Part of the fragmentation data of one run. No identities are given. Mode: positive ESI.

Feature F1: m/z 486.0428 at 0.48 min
305.008 100
303.006 71
486.045 22
125.018 15
476.399 15
484.036 15
111.121 7
127.004 7
139.008 7
140.993 7
142.984 7
144.818 7
183.107 7
264.971 7
302.016 7
304.035 7
345.297 7
421.352 7
310.023 6
311.259 6
311.808 6
312.948 6

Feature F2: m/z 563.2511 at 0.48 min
107.051 100
563.246 72
83.055 13
149.069 8
231.115 8
305.008 8
457.204 8
535.900 8
109.104 4
159.075 4
161.051 4
167.906 4
171.086 4
176.149 4
184.895 4
185.090 4
186.122 4
215.150 4
217.159 4
219.116 4
234.002 4
239.766 4

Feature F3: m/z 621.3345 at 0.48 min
621.336 100
509.208 91
335.190 64
565.263 60
453.147 27
279.126 23
271.218 22
223.059 11
215.150 11
57.070 7
241.202 7
193.053 5
297.139 5
524.448 5
563.253 5
159.091 3
213.170 3
231.085 3
243.190 3
305.183 3
341.241 3
397.076 3

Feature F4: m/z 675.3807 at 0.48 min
675.384 100
621.346 23
565.276 13
509.215 12
271.216 8
335.198 6
163.115 4
213.139 4
453.141 4
658.349 4
42.972 2
107.041 2
110.933 2
119.087 2
180.150 2
201.172 2
205.126 2
215.150 2
257.259 2
279.131 2
285.931 2
289.156 2

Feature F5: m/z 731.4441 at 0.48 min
731.447 100
577.541 40
675.373 28
385.286 14
386.288 14
163.124 7
189.229 7
430.252 7
488.064 7
69.070 4
81.068 4
105.071 4
161.972 4
195.097 4
215.154 4
217.173 4
227.152 4
235.108 4
275.272 4
293.240 4
294.833 4
318.128 4

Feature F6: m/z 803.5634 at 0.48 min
731.458 100
649.544 96
577.534 48
119.089 24
311.250 24
339.281 24
458.280 24
731.576 24
786.545 24
121.103 12
141.078 12
157.109 12
194.025 12
201.182 12
229.209 12
247.266 12
283.257 12
284.754 12
293.245 12
299.878 12
313.284 12
367.291 12

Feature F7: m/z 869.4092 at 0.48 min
869.415 100
751.318 5
791.353 3
395.255 2
119.089 2
633.236 2
365.242 1
459.234 1
341.150 1
673.282 1
866.711 1

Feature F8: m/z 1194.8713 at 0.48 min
1194.876 100
869.419 13
897.519 2
953.586 1
841.445 1
675.384 1
729.320 1
751.333 1
785.410 1
899.608 1
1177.847 1
633.250 1
731.435 1
1009.637 1
259.183 1
791.357 1
1121.748 1

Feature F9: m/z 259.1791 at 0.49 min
188.073 100
203.097 71
57.068 33
43.016 16
133.091 16
175.097 16
74.981 8
83.046 8
85.024 8
101.053 8
111.117 8
118.989 8
145.059 8
155.974 8
157.085 8
161.089 8
165.071 8
166.840 8
185.088 8
215.128 8
231.132 8
162.833 7

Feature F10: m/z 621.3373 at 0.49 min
509.205 100
621.332 78
565.269 56
335.190 47
279.124 21
453.141 18
271.216 17
215.150 16
57.071 6
223.063 5
241.202 4
243.180 4
159.086 3
213.170 3
193.045 2
297.139 2
433.169 2

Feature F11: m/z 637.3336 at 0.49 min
637.331 100
581.266 91
525.204 7

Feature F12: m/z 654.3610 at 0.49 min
637.331 100
581.266 31
119.089 12
120.091 3

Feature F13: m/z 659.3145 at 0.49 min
637.334 100
659.323 26
581.272 17

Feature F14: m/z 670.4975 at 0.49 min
119.089 100
653.465 30
385.308 7
659.316 6
519.388 6
133.066 5
129.057 4
653.314 3
239.246 3

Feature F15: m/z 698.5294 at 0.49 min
119.090 100
681.505 37
638.328 15
653.461 12
547.409 8
413.342 7
385.316 7
519.385 5
582.269 5
135.082 3
561.390 3
91.057 3
111.047 3
129.055 3

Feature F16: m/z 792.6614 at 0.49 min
219.178 100
792.654 68
681.494 57
119.090 23
547.413 17
569.464 17
637.341 17
638.339 17
111.053 12
130.069 12
413.354 12
561.420 12
67.053 6
104.059 6
176.076 6
210.127 6
267.277 6
307.788 6
316.351 6
322.737 6
364.120 6
387.974 6

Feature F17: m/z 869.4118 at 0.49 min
869.411 100
751.333 5
119.089 3
791.361 2
459.219 2
395.258 2
633.247 1
365.239 1
91.057 1
341.145 1
393.176 1
673.282 1
792.670 1
866.745 1

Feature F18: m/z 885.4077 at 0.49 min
885.405 100
869.415 4
767.315 2
807.350 2

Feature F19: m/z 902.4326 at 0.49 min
885.400 100
767.323 2

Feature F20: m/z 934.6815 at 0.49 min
885.409 100
934.681 82
749.459 73
805.530 22
693.388 15
527.313 9
861.593 9
637.324 7
675.380 7
731.439 7
787.523 7
899.642 7
902.384 7
415.184 4
583.388 4
639.451 4
767.319 4
807.350 4
843.574 4
861.308 4
882.655 4
885.827 4

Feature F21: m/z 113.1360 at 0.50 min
43.015 100
57.066 100
69.005 100
41.035 50
42.031 43
44.047 43
44.954 43
52.920 43
53.974 43
59.030 43
60.045 43
61.044 43
67.945 43
70.060 43
72.888 43
76.976 43
79.018 43
80.962 43
84.003 43
97.965 43
106.133 43
106.883 43

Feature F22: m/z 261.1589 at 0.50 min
149.026 100
189.038 100
67.057 50
81.069 50
82.031 50
84.045 50
107.058 50
141.080 50
152.042 50
172.012 50
182.075 50
197.230 50
205.124 50
167.957 43
171.876 43
173.137 43
176.801 43
179.223 43
180.205 43
181.965 43
182.979 43
186.918 43

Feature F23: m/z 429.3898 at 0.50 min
149.028 100
71.088 11
165.098 9
57.071 5
167.039 3
429.387 3
163.115 2

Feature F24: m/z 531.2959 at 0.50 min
119.089 100
133.066 10

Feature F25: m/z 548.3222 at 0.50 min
119.090 100
133.068 14
263.135 13
531.290 6
397.211 4
135.082 3
411.196 3
111.047 3
243.109 2

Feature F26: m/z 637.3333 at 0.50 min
637.331 100
581.269 99
525.204 6

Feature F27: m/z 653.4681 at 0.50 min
637.334 100
119.087 86
581.269 75
653.461 11
525.195 9
133.069 3
393.107 2

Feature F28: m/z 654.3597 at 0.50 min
637.331 100
581.259 15
119.089 9
120.092 2

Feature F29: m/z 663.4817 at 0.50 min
607.419 100
637.327 79
663.479 73
551.359 46
495.288 16
581.266 12
119.092 5
120.091 4
439.210 4
383.159 3
525.204 3
654.460 3

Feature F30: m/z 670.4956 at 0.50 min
119.087 100
653.461 27
385.316 10
607.402 9
663.479 8
519.394 7
551.339 4
653.310 4
495.281 3
135.082 3
111.044 2
239.246 2

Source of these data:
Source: Homo sapiens
Instrument: ABI Sciex 6600 TripleTOF
Run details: material: breast cancer cells; strain: MCF-7; genotype: YEATS6 knockdown; chromatography: Reversed phase; ACQUITY UPLC BEH Amide (100 x 2.1mm,1.7um); sample source: MCF-7 cell
Dataset: Untargeted metabolomic profile in control and YEATS4 knockdown MCF-7 cells
